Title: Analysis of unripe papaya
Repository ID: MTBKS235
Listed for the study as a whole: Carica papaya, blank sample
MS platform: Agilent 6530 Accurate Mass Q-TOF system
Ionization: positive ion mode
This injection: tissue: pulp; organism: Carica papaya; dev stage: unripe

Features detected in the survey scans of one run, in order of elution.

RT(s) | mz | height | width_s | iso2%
157 | 210.058 | 3.0e3 | 2 | -
157 | 349.061 | 2.9e3 | 5 | -
158 | 183.048 | 1.7e3 | 9 | -
158 | 248.111 | 2.1e3 | 6 | -
158 | 242.137 | 1.5e3 | 2 | -
158 | 143.023 | 1.7e3 | 2 | -
158 | 118.086 | 1.6e3 | 6 | -
159 | 200.125 | 2.1e3 | 4 | -
159 | 242.133 | 1.8e3 | 8 | -
159 | 309.126 | 4.9e3 | 5 | -
159 | 192.057 | 1.4e3 | 4 | -
159 | 415.041 | 2.2e3 | 1 | -
159 | 152.028 | 1.8e3 | 8 | -
159 | 312.112 | 2.8e3 | 6 | -
159 | 261.071 | 2.5e3 | 2 | -
159 | 242.139 | 2.1e3 | 2 | -
159 | 267.129 | 1.5e3 | 2 | -
160 | 249.049 | 2.7e3 | 1 | -
160 | 207.054 | 1.8e3 | 12 | -
160 | 151.037 | 3.1e3 | 4 | -
160 | 168.050 | 2.1e3 | 11 | -
160 | 139.003 | 1.7e3 | 2 | -
160 | 349.056 | 1.6e3 | 3 | -
160 | 97.028 | 1.5e3 | 4 | -
160 | 395.066 | 1.4e3 | 11 | -
160 | 123.055 | 4.9e3 | 13 | -
160 | 210.057 | 4.7e3 | 3 | -
160 | 307.083 | 1.8e3 | 5 | -
160 | 360.146 | 1.7e3 | 6 | -
160 | 248.109 | 2.5e3 | 4 | -
161 | 227.149 | 1.5e3 | 4 | -
161 | 203.000 | 2.3e3 | 6 | -
161 | 84.960 | 2.1e3 | 8 | -
161 | 163.061 | 2.7e3 | 3 | -
162 | 261.066 | 2.4e3 | 2 | -
162 | 470.145 | 2.4e3 | 16 | -
162 | 143.021 | 1.6e3 | 1 | -
162 | 129.018 | 4.1e3 | 10 | -
162 | 250.041 | 3.0e3 | 7 | -
162 | 147.077 | 2.5e3 | 4 | -
162 | 157.012 | 1.8e3 | 7 | -
162 | 307.086 | 1.7e3 | 3 | -
162 | 115.039 | 1.7e3 | 8 | -
162 | 229.973 | 1.6e3 | 6 | -
163 | 111.009 | 2.0e3 | 14 | -
163 | 280.136 | 1.8e3 | 5 | -
163 | 248.111 | 1.9e3 | 7 | -
163 | 143.016 | 1.6e3 | 2 | -
163 | 198.030 | 1.5e3 | 8 | -
164 | 309.112 | 5.2e3 | 2 | -
164 | 200.127 | 3.7e3 | 9 | -
164 | 203.050 | 3.6e3 | 4 | -
164 | 249.046 | 3.4e3 | 8 | -
164 | 344.133 | 2.7e3 | 6 | -
164 | 224.080 | 2.5e3 | 2 | -
164 | 149.953 | 2.0e3 | 13 | -
164 | 250.038 | 3.0e3 | 4 | -
164 | 163.058 | 2.6e3 | 3 | -
164 | 125.987 | 2.5e3 | 10 | -
164 | 261.066 | 2.2e3 | 4 | -
164 | 277.104 | 1.9e3 | 2 | -
164 | 157.013 | 1.6e3 | 8 | -
164 | 210.060 | 4.0e3 | 9 | -
164 | 163.062 | 3.0e3 | 8 | -
164 | 360.147 | 1.6e3 | 6 | -
164 | 130.970 | 1.5e3 | 8 | -
165 | 175.022 | 2.4e3 | 9 | -
165 | 310.095 | 2.2e3 | 4 | -
166 | 151.035 | 3.4e3 | 3 | -
166 | 128.953 | 2.1e3 | 22 | -
166 | 112.005 | 1.6e3 | 1 | -
166 | 275.090 | 1.5e3 | 1 | -
166 | 277.097 | 1.6e3 | 2 | -
166 | 227.145 | 1.8e3 | 7 | -
166 | 182.983 | 1.5e3 | 18 | -
167 | 129.021 | 2.9e3 | 4 | -
167 | 84.961 | 2.1e3 | 5 | -
167 | 138.057 | 1.6e3 | 3 | -
167 | 337.159 | 1.6e3 | 2 | -
168 | 145.050 | 4.1e3 | 5 | -
168 | 189.041 | 2.3e3 | 5 | -
168 | 133.062 | 3.8e3 | 5 | -
168 | 203.054 | 3.1e3 | 4 | -
168 | 152.034 | 1.6e3 | 2 | -
169 | 122.966 | 1.8e3 | 4 | -
169 | 189.037 | 2.8e3 | 3 | -
169 | 168.051 | 2.5e3 | 5 | -
169 | 112.008 | 1.7e3 | 5 | -
170 | 344.134 | 2.6e3 | 3 | -
170 | 97.969 | 3.3e3 | 23 | -
170 | 200.130 | 1.7e3 | 2 | -
170 | 295.115 | 3.8e3 | 3 | -
170 | 96.962 | 1.6e3 | 9 | -
171 | 203.050 | 2.9e3 | 3 | -
171 | 203.000 | 1.9e3 | 4 | -
171 | 151.035 | 3.7e3 | 3 | -
171 | 129.018 | 3.2e3 | 3 | -
171 | 250.041 | 2.2e3 | 2 | -
171 | 130.968 | 1.5e3 | 5 | -
171 | 158.002 | 2.5e3 | 15 | -
